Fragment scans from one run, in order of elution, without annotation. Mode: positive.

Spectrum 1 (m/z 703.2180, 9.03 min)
701.4838(19) / 701.3895(22) / 700.5092(16) / 700.4460(18) / 692.4276(18) / 668.4022(18) / 665.9551(18) / 659.2766(17) / 637.7969(16) / 594.8026(17)
586.9186(18) / 567.8895(16) / 567.0836(16) / 566.8846(30) / 499.9233(20) / 498.8980(17) / 464.9218(18) / 439.2769(17) / 438.1974(19) / 431.9212(41)
430.9130(100) / 429.2465(19) / 416.1314(18) / 404.9156(20) / 394.8924(17) / 363.9308(21) / 362.9283(48) / 355.6726(16) / 296.9048(21) / 295.9456(19)
294.9401(16) / 265.9559(17) / 226.9492(52) / 207.9345(21) / 158.9574(17) / 137.0132(17)

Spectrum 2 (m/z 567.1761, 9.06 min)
565.3976(14) / 565.3483(15) / 565.3286(13) / 564.9246(20) / 564.8536(25) / 564.6550(10) / 564.3474(30) / 532.8456(9) / 526.2200(11) / 519.3592(11)
514.8344(13) / 501.9805(11) / 500.9156(12) / 500.3057(10) / 498.9891(9) / 498.8961(31) / 486.7045(11) / 439.1056(9) / 430.9117(100) / 430.8307(10)
430.4756(9) / 370.0371(10) / 367.0232(10) / 362.9212(26) / 356.2581(13) / 331.1008(15) / 307.9217(14) / 294.9355(21) / 265.9557(12) / 242.9219(11)
227.9572(10) / 226.9496(26) / 158.9625(21)

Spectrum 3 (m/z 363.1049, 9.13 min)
361.1593(29) / 360.3571(12) / 343.1285(11) / 318.8739(15) / 226.9500(100) / 158.9621(58) / 158.8173(18) / 146.0792(16)

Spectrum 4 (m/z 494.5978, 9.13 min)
492.3033(90) / 492.2738(32) / 491.2822(40) / 491.2448(34) / 485.3155(36) / 472.5394(40) / 463.2854(63) / 457.3556(40) / 454.2629(38) / 451.4132(80)
450.8427(44) / 446.8042(42) / 437.2243(46) / 432.8541(36) / 430.9166(46) / 425.3073(83) / 421.1605(38) / 420.1117(34) / 409.1358(46) / 369.1278(36)
366.1786(31) / 362.9288(89) / 358.1358(45) / 332.0077(48) / 270.9839(74) / 244.1243(38) / 226.9496(95) / 226.1499(36) / 184.8885(55) / 173.0812(58)
158.9642(100) / 108.0832(54)

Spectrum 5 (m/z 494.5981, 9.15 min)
492.1651(51) / 491.9577(46) / 491.3620(63) / 491.1503(48) / 491.1107(42) / 477.3185(58) / 469.2582(91) / 464.8204(48) / 463.7700(42) / 460.2884(43)
453.8012(43) / 447.8105(63) / 425.9070(55) / 425.1394(55) / 409.1845(100) / 402.9455(57) / 381.3272(43) / 362.9319(100) / 359.0391(72) / 358.8934(52)
358.1324(75) / 355.8991(60) / 355.0812(72) / 353.2650(78) / 320.9741(63) / 315.2214(68) / 294.9445(66) / 292.9250(65) / 226.9568(74) / 226.0664(85)
222.9181(63) / 143.1172(95)

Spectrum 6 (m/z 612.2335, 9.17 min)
610.4139(64) / 610.0709(63) / 609.4651(49) / 609.2539(59) / 608.5567(49) / 607.3792(86) / 597.4310(51) / 596.7600(68) / 567.4630(47) / 547.8970(56)
541.2940(46) / 499.9056(48) / 482.5130(49) / 476.9562(41) / 475.9486(51) / 474.9419(100) / 473.9625(54) / 473.8889(43) / 472.8931(57) / 468.9292(43)
439.3187(48) / 413.2545(41) / 271.9866(47) / 270.9744(94) / 259.0730(44) / 202.9876(48) / 200.9502(47) / 158.9650(54) / 134.9992(48)

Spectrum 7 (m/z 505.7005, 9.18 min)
504.1098(39) / 503.3952(33) / 503.3461(100) / 503.1542(30) / 489.8047(42) / 481.6785(8) / 473.8455(53) / 468.7698(17) / 467.3535(38) / 459.2203(63)
456.8398(61) / 439.1394(43) / 434.9546(8) / 419.2466(55) / 408.2057(63) / 343.9323(42) / 320.8590(38) / 308.7361(45) / 276.2032(36) / 270.9720(47)
266.9532(41) / 259.2044(11) / 255.2665(66) / 251.9044(43) / 217.1033(66) / 184.9882(68) / 184.8873(58) / 175.1287(37) / 158.9600(55) / 155.0686(58)
118.0911(34)

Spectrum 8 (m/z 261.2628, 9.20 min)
259.1144(21) / 259.0851(100) / 243.0925(57) / 241.7355(42) / 211.1083(39) / 207.8311(64) / 107.9629(60)

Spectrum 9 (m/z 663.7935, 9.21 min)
661.4445(94) / 643.3967(68) / 626.6196(62) / 616.7269(45) / 608.8703(46) / 596.3464(51) / 593.8174(51) / 566.4816(55) / 556.8475(49) / 482.2809(80)
460.8952(51) / 456.8437(48) / 437.2396(77) / 434.8878(62) / 430.9113(55) / 395.3311(61) / 379.9124(43) / 337.1202(77) / 315.0011(78) / 312.2490(64)
310.2971(52) / 300.9918(74) / 271.1501(70) / 270.9929(45) / 268.0855(57) / 243.9357(55) / 237.1448(57) / 226.9487(100) / 187.0070(72) / 174.9548(49)
158.9573(52) / 136.0065(57) / 134.9989(58) / 128.9487(64) / 123.0901(54)

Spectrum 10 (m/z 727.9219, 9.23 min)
726.3879(60) / 725.0948(57) / 724.7680(61) / 722.6268(56) / 714.2640(90) / 711.8676(47) / 692.4750(70) / 682.3956(54) / 682.0734(54) / 673.4122(68)
663.4526(51) / 657.3726(47) / 592.8058(49) / 572.9701(53) / 540.8822(51) / 528.9080(51) / 528.8622(46) / 446.9590(57) / 430.9469(46) / 430.9046(51)
406.9454(100) / 392.8917(60) / 387.9013(82) / 377.2840(61) / 359.2091(49) / 353.1144(54) / 284.9724(58) / 270.9745(91) / 265.9708(52) / 249.9219(71)
242.9253(63) / 227.9485(58) / 226.9451(100) / 183.2091(49) / 158.0181(63)

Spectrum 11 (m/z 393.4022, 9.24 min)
391.8456(35) / 391.1999(46) / 362.7511(96) / 348.9722(100) / 346.7788(65) / 311.0092(94) / 308.9982(70) / 226.9460(67) / 149.9569(91) / 134.9990(59)
132.0285(80) / 120.9822(26) / 114.8784(78)

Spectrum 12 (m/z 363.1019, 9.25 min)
361.2262(10) / 361.1466(29) / 353.0580(9) / 342.3208(14) / 319.1360(11) / 305.2461(12) / 296.8979(9) / 295.1451(13) / 294.9537(9) / 230.0863(5)
227.9513(13) / 226.9492(100) / 165.0097(10) / 162.0530(10) / 158.9597(11) / 158.8445(12) / 142.9930(11)

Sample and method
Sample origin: Homo sapiens
Instrument: maXis
Sample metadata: material: skin swab; extract: ethanol-water (1:1); method: electrospray ionization (positive), C18 reverse phase, maXis Impact; clinical group: healthy
Dataset: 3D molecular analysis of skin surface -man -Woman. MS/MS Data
